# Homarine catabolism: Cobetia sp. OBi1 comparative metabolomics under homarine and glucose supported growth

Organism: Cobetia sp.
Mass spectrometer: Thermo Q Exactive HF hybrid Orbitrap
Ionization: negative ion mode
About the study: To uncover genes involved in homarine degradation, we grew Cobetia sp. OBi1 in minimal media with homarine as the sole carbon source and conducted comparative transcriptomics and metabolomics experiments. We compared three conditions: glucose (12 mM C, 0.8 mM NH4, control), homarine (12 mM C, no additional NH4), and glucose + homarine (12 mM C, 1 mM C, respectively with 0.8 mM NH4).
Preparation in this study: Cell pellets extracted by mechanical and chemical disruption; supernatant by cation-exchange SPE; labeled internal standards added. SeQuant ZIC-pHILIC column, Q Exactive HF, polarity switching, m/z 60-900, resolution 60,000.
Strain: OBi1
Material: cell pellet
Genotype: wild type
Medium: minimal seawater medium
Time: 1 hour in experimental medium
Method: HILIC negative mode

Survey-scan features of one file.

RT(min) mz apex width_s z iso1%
8.14 92.024 2.8e5 17 - -
8.19 332.860 5.0e5 48 - -
8.19 96.969 3.6e5 5 - -
8.21 61.001 3.6e5 138 - -
8.21 260.981 3.3e5 80 - -
8.23 242.078 1.6e6 16 1 10
8.23 172.957 7.3e5 26 - -
8.23 61.001 2.8e5 11 - -
8.28 61.987 2.0e6 8 - -
8.28 128.034 4.8e5 11 - -
8.33 116.071 9.5e5 26 1 6
8.34 123.901 3.5e5 29 - -
8.41 76.969 9.8e5 38 - -
8.43 61.987 1.9e6 6 - -
8.43 153.039 1.4e6 16 1 4
8.44 258.983 3.7e5 81 - -
8.53 128.034 6.4e5 75 - -
8.54 167.836 4.0e5 32 - -
8.56 83.024 8.2e5 158 1 4
8.56 171.831 2.8e5 31 - -
8.58 151.025 8.5e5 18 1 5
8.61 132.953 3.3e5 84 - -
8.63 130.956 8.9e5 36 - -
8.63 169.833 4.9e5 31 - -
8.63 256.060 4.3e5 24 1 10
8.63 136.891 2.8e5 91 - -
8.68 217.030 7.6e5 83 1 8
8.70 61.987 2.2e6 12 - -
8.75 210.931 1.5e6 56 - -
8.75 286.912 5.4e5 51 - -
8.75 61.996 3.2e5 12 - -
8.76 134.894 8.9e5 64 - -
8.80 61.987 2.4e6 7 - -
8.80 312.909 3.6e5 46 1 25
8.83 330.919 5.9e5 41 1 27
8.91 61.987 2.7e6 5 - -
9.00 80.964 6.2e5 11 - -
9.09 232.925 3.2e5 48 - -
9.11 94.924 8.0e5 40 - -
9.11 130.956 6.7e5 34 - -
9.19 318.061 1.2e6 17 1 12
9.19 282.085 1.2e6 17 1 12
9.30 98.973 3.6e5 64 - -
9.32 80.974 3.0e5 5 - -
9.39 159.077 1.1e7 18 1 7
9.41 94.924 8.9e5 15 - -
9.42 106.040 2.7e6 7 1 6
9.42 92.927 1.3e6 77 - -
9.42 195.054 8.1e5 17 1 7
9.44 246.057 4.0e5 79 1 10
9.45 215.017 9.8e5 13 1 8
9.45 134.894 7.6e5 7 - -
9.47 142.063 3.7e5 15 - -
9.48 141.066 4.9e7 15 1 7
9.48 177.043 1.1e7 15 1 6
9.50 96.969 4.2e7 70 1 0
9.50 213.020 1.4e6 14 1 6
9.53 97.972 4.9e5 68 - -
9.55 89.969 4.0e5 19 - -
9.56 61.987 6.3e6 53 - -
9.58 72.942 4.8e6 27 - -
9.58 74.939 9.9e5 27 - -
9.58 142.972 8.2e5 20 - -
9.58 195.976 6.8e5 19 - -
9.58 193.979 4.8e5 17 - -
9.58 80.974 3.4e5 17 - -
9.59 70.945 5.5e6 27 - -
9.59 87.972 7.4e5 20 - -
9.59 197.973 3.4e5 17 - -
9.61 140.975 7.6e5 20 - -
9.61 65.013 2.9e5 4 - -
9.70 201.088 3.1e5 17 1 11
9.75 132.867 1.0e6 85 - -
9.75 94.924 8.3e5 12 - -
9.75 134.864 7.4e5 82 - -
9.75 330.920 5.0e5 12 1 25
9.75 312.909 3.0e5 13 - -
9.75 136.862 2.9e5 84 - -
9.77 112.998 3.2e5 26 - -
9.82 130.956 8.1e5 15 - -
9.82 134.894 7.0e5 22 - -
9.83 215.033 2.3e6 13 - -
9.83 160.061 1.7e6 5 1 6
9.85 208.934 3.9e6 14 - -
9.85 245.043 2.1e6 12 1 7
9.85 210.932 1.6e6 13 - -
9.85 209.934 3.9e5 13 - -
9.87 175.061 9.1e6 10 1 7
9.87 169.833 6.7e5 8 - -
9.87 167.836 5.4e5 8 - -
9.89 61.987 3.7e6 22 - -
9.89 171.831 3.6e5 9 - -
9.89 288.909 2.9e5 30 - -
9.90 80.964 1.2e6 53 - -
9.90 286.912 5.9e5 23 - -
9.94 123.901 5.5e5 8 - -
9.94 109.040 3.8e5 24 1 11
9.95 116.928 3.4e5 9 - -
9.97 61.001 2.9e5 26 - -
10.04 118.050 1.3e6 14 1 6
10.04 123.901 5.4e5 5 - -
10.06 128.034 3.4e5 42 - -
10.07 116.928 3.3e5 7 - -
10.11 166.054 6.8e5 52 - -
10.18 128.032 1.3e6 16 1 3
10.20 232.925 5.3e5 39 - -
10.20 174.954 3.0e5 38 - -
10.22 112.998 3.0e5 12 - -
10.27 172.957 4.1e6 40 1 1
10.27 154.947 1.3e6 39 - -
10.27 173.957 4.4e5 39 1 15
10.29 61.987 2.5e6 9 - -
10.31 116.928 3.9e5 16 - -
10.34 107.035 5.5e5 15 - -
10.38 115.003 4.7e5 15 1 7
10.48 116.928 4.0e5 13 - -
10.52 215.033 2.5e6 14 1 7
10.53 123.901 5.0e5 5 - -
10.53 359.120 4.7e5 12 1 15
10.53 96.959 3.5e5 12 - -
10.55 237.062 5.2e5 24 - -
10.55 242.052 5.2e5 15 1 8
10.60 61.987 2.6e6 14 - -
10.63 195.051 4.3e7 12 1 6
10.68 399.096 1.7e6 10 1 14
10.68 391.110 1.1e6 7 1 15
10.68 123.901 5.8e5 65 - -
10.70 398.099 4.5e5 10 - -
10.70 128.034 4.5e5 8 - -
10.71 463.131 5.3e6 9 1 18
10.73 88.039 1.0e6 14 - -
10.75 289.055 5.7e5 14 1 11
10.76 91.058 4.5e5 13 - -
10.78 267.073 8.2e7 14 1 10
10.78 535.152 9.4e6 11 1 21
10.78 61.996 6.5e5 10 - -
10.78 471.117 5.1e5 11 1 20
10.78 241.012 3.8e5 10 - -
10.79 557.134 4.5e5 14 1 23
10.79 112.998 3.3e5 122 - -
10.81 61.001 5.7e5 15 - -
10.82 61.987 2.6e6 10 - -
10.82 127.050 7.3e5 14 - -
10.84 145.061 1.2e7 13 1 6
10.85 89.023 6.3e5 28 - -
10.87 142.050 2.1e6 10 1 6
10.87 447.136 6.4e5 12 1 17
10.87 109.040 5.9e5 45 - -
10.87 98.060 4.9e5 10 - -
10.89 121.029 5.7e5 6 - -
10.89 441.038 4.3e5 8 1 20
10.92 165.019 1.7e6 11 1 9
10.93 89.023 7.9e5 13 1 4
10.93 242.052 3.8e5 16 1 10
10.93 118.050 3.5e5 15 - -
10.95 215.033 1.5e6 14 1 7
10.95 325.126 6.8e5 10 1 12
10.95 319.028 3.7e5 9 1 14
10.96 87.008 3.3e5 54 - -
10.98 113.023 1.1e6 23 1 6
10.99 71.013 1.4e6 44 1 4
10.99 101.023 1.1e6 26 - -
10.99 179.056 8.2e5 42 - -
10.99 359.120 4.5e5 11 1 11
10.99 155.059 2.8e5 25 - -
11.01 161.045 6.2e5 27 - -
11.01 116.928 3.7e5 24 - -
11.03 94.980 3.0e7 165 - -
11.03 157.061 2.1e7 13 1 7
11.03 76.969 1.5e6 136 - -
11.03 143.034 5.4e5 18 1 10
11.04 95.979 1.6e6 152 - -
11.04 337.126 1.0e6 10 1 13
11.04 96.976 1.0e6 93 - -
11.04 346.056 9.0e5 16 1 11
11.04 331.028 5.8e5 14 1 13
11.06 351.042 7.7e5 15 1 11
11.17 662.103 5.0e5 10 1 28
11.17 173.957 4.3e5 16 1 16
11.17 174.954 2.8e5 18 - -
11.18 172.957 4.2e6 17 - -
11.18 154.947 1.2e6 16 - -
11.18 232.925 4.3e5 11 - -
11.20 116.928 3.8e5 11 - -
11.23 104.034 6.3e5 9 - -
11.26 61.987 1.7e6 4 - -
11.32 188.056 1.0e7 10 1 8
11.32 144.066 3.6e5 9 - -
11.34 61.987 2.0e6 6 - -
11.36 214.048 4.6e6 12 1 6
11.42 135.944 7.2e5 128 - -
11.45 109.040 8.8e5 25 - -
11.45 96.976 8.7e5 5 - -
11.45 146.012 3.1e5 12 - -
11.46 147.042 6.2e5 13 - -
11.46 74.024 2.8e5 17 - -
11.48 80.964 1.4e6 177 - -
11.48 293.100 5.3e5 13 1 15
11.48 61.115 2.9e5 22 - -
11.49 146.045 1.8e8 14 1 6
11.49 102.055 1.9e7 14 1 4
11.49 61.987 2.3e6 8 - -
11.49 65.013 6.1e5 9 - -
11.51 212.075 6.8e7 177 1 10
11.51 128.034 2.1e7 15 1 5
11.51 168.027 1.4e6 19 - -
11.51 61.996 8.2e5 10 - -
11.52 500.203 1.9e6 12 1 8
11.52 315.082 1.3e6 19 1 15
11.52 205.160 3.5e5 93 1 18
11.54 61.001 6.3e5 21 - -
11.54 137.940 3.1e5 117 - -
11.54 210.059 2.8e5 85 - -
11.57 61.987 2.3e6 11 - -
11.57 296.038 3.2e5 17 - -
11.59 353.150 2.3e6 14 - -
11.59 352.146 3.2e5 13 - -
11.60 96.959 4.6e5 82 - -
11.64 320.012 6.8e5 13 1 13
11.65 217.083 7.1e5 10 1 8
11.65 110.984 7.0e5 12 - -
11.65 98.024 3.2e5 70 - -
11.65 78.958 2.9e5 13 - -
11.67 200.056 6.5e5 10 - -
11.69 218.067 1.1e6 11 1 10
11.69 96.976 8.9e5 83 - -
11.75 91.029 4.6e5 29 - -
11.77 132.029 1.3e7 12 1 4
11.77 88.039 1.4e6 12 1 3
11.77 305.996 2.9e5 11 - -
11.78 131.082 4.8e5 13 - -
11.80 174.088 5.0e5 13 1 8
11.83 142.050 6.4e5 11 - -
11.88 268.086 3.1e5 12 1 14
11.94 172.957 3.8e6 27 - -
11.94 154.947 1.0e6 28 - -
11.94 107.035 8.9e5 22 - -
11.94 109.040 8.6e5 28 - -
11.94 145.051 4.0e5 9 - -
11.99 173.957 3.7e5 27 - -
11.99 232.925 3.0e5 20 - -
12.02 171.006 9.6e5 11 - -
12.09 128.034 1.6e6 41 - -
12.13 147.029 1.7e7 10 1 5
12.13 129.018 2.4e6 10 1 6
12.13 103.039 4.5e5 10 - -
12.15 121.043 9.5e6 9 1 4
12.15 61.987 1.8e6 6 - -
12.16 117.018 1.2e7 10 1 4
12.16 73.028 6.5e5 13 - -
12.16 77.053 5.2e5 7 - -
12.18 99.008 3.1e5 12 - -
12.22 171.016 1.3e6 10 1 4
12.23 323.029 1.7e6 13 1 9
12.23 116.928 3.3e5 9 - -
12.25 61.987 1.6e6 4 - -
12.27 606.075 4.4e5 12 1 21
12.30 145.013 3.1e6 11 1 7
12.30 101.023 1.1e6 14 - -
12.30 276.989 4.5e5 12 - -
12.36 109.040 1.0e6 37 - -
12.36 132.056 7.1e5 21 - -
12.37 352.146 4.4e5 12 - -
12.37 112.998 3.0e5 37 - -
12.39 353.150 3.4e6 13 1 1
12.41 61.987 2.0e6 8 - -
12.52 116.928 3.8e5 17 - -
12.53 100.985 3.3e5 64 - -
12.66 121.043 3.5e5 18 - -
12.67 165.019 1.1e6 11 1 10
12.67 322.045 6.7e5 11 1 9
12.71 61.987 1.5e6 6 - -
12.73 115.003 7.8e5 13 1 5
12.75 133.013 7.7e6 11 1 4
12.75 100.985 3.2e5 20 - -
12.77 259.023 6.2e5 14 1 7
12.91 482.103 4.9e5 15 1 20
12.96 289.033 3.9e5 18 - -
13.11 82.029 2.8e5 49 - -
13.12 95.979 6.8e5 48 - -
13.12 92.024 3.8e5 40 - -
13.14 109.040 1.1e6 23 - -
13.14 91.029 6.9e5 37 1 6
13.14 120.056 4.2e5 28 - -
13.14 131.036 3.7e5 14 - -
13.14 134.035 3.1e5 16 - -
13.14 565.048 3.0e5 10 1 13
13.16 96.959 3.9e5 85 - -
13.18 96.969 1.1e6 73 - -
13.20 61.987 1.8e6 14 - -
13.25 175.036 5.1e5 10 1 7
13.25 132.029 3.5e5 12 - -
13.37 367.036 4.2e5 13 1 13
13.39 109.040 9.8e5 14 - -
13.39 362.051 3.1e5 13 1 12
13.41 96.976 4.2e5 6 - -
13.46 259.023 1.1e6 14 1 7
13.46 96.959 4.4e5 8 - -
13.48 171.991 2.0e6 10 - -
13.52 275.089 2.3e6 11 1 12
13.53 61.987 1.4e6 12 - -
13.64 96.976 4.5e5 13 - -
13.65 61.987 1.4e6 7 - -
13.65 189.088 1.3e6 14 1 8
13.78 116.928 5.4e5 78 - -
13.80 270.926 3.2e5 4 - -
13.85 88.987 1.3e6 12 - -
13.87 106.040 5.3e6 5 1 6
13.87 107.035 1.6e6 6 - -
13.87 132.056 9.0e5 6 - -
13.87 145.051 6.9e5 6 - -
13.87 105.045 4.6e5 4 - -
13.87 148.051 4.5e5 4 - -
13.87 131.035 4.1e5 4 - -
13.87 120.056 4.0e5 3 - -
13.87 157.051 3.5e5 3 - -
13.87 130.040 3.5e5 3 - -
13.87 171.067 3.3e5 3 - -
13.88 96.712 7.2e5 4 - -
13.88 176.997 4.3e5 16 - -
13.88 118.040 2.9e5 3 - -
13.90 61.995 1.2e7 29 - -
13.90 140.977 3.5e6 10 - -
13.90 95.983 1.5e6 10 - -
13.90 198.927 3.1e5 12 - -
13.92 176.916 2.0e6 13 - -
13.92 505.856 5.4e5 8 - -
13.92 407.889 3.5e5 7 - -
13.92 227.291 3.2e5 14 - -
13.92 112.998 3.1e5 116 - -
13.93 194.927 1.5e8 13 1 0
13.93 62.996 8.7e6 37 - -
13.93 97.958 8.4e6 13 - -
13.93 292.895 3.3e6 10 - -
13.93 79.956 2.6e6 14 - -
13.93 216.909 2.1e6 17 - -
13.93 97.963 1.8e6 13 - -
13.93 97.206 9.6e5 14 - -
13.93 96.712 9.4e5 5 - -
13.93 390.863 5.2e5 9 - -
13.93 448.916 3.8e5 13 - -
13.93 114.935 2.8e5 94 - -
13.95 96.959 9.9e8 15 1 0
13.95 195.927 2.3e6 13 - -
13.95 174.937 9.0e5 30 - -
13.95 294.891 4.2e5 11 - -
13.95 100.954 2.8e5 14 - -
13.96 84.008 5.2e5 20 - -
13.96 95.951 3.4e5 15 - -
13.96 117.018 3.3e5 17 - -
13.96 198.919 3.3e5 9 - -
13.96 620.850 3.1e5 10 - -
13.98 196.931 2.4e6 15 - -
13.98 254.894 4.0e5 23 - -
14.00 100.959 3.6e5 14 - -
14.01 61.996 1.2e6 23 - -
14.01 61.001 9.1e5 16 - -
14.01 96.712 7.9e5 5 - -
14.01 314.877 5.6e5 16 - -
14.01 61.115 3.7e5 26 - -
14.03 131.035 6.2e5 4 - -
14.05 61.987 2.4e6 21 - -
14.05 255.233 5.3e5 316 - -
14.05 120.056 3.6e5 8 - -
14.06 91.029 7.3e5 23 - -
14.06 68.013 5.4e5 11 - -
14.06 92.024 4.6e5 20 - -
14.06 110.035 3.8e5 5 - -
14.06 82.040 3.7e5 6 - -
14.06 122.035 3.5e5 6 - -
14.06 82.029 2.8e5 11 - -
14.08 96.942 9.9e5 7 - -
14.08 65.013 8.8e5 6 - -
14.08 98.024 3.2e5 87 - -
14.10 283.265 3.1e5 40 - -
14.12 96.978 5.2e5 3 - -
14.12 61.001 5.2e5 4 - -
14.13 61.987 2.2e6 28 - -
14.15 118.941 9.0e5 45 - -
14.22 128.034 1.9e6 36 1 7
14.28 344.030 5.0e5 5 - -
14.30 191.019 5.3e6 8 1 6
14.30 246.062 4.9e5 11 1 13
14.30 111.008 3.3e5 9 - -
14.31 270.926 3.3e5 10 - -
14.39 96.976 2.8e5 4 - -
14.46 96.976 3.4e5 10 - -
14.48 254.991 3.8e5 10 1 8
14.63 80.964 1.4e6 89 - -
14.66 61.987 1.6e6 8 - -
14.68 61.001 2.9e5 15 - -
14.70 96.969 1.2e6 82 - -
14.70 194.927 6.3e5 3 - -
14.70 134.894 4.8e5 3 - -
14.70 118.941 4.1e5 21 - -
14.70 146.045 3.2e5 4 - -
14.81 304.061 3.1e5 11 1 19
14.95 61.987 1.5e6 18 - -
15.04 96.976 3.5e5 19 - -
15.19 61.987 1.2e6 10 - -
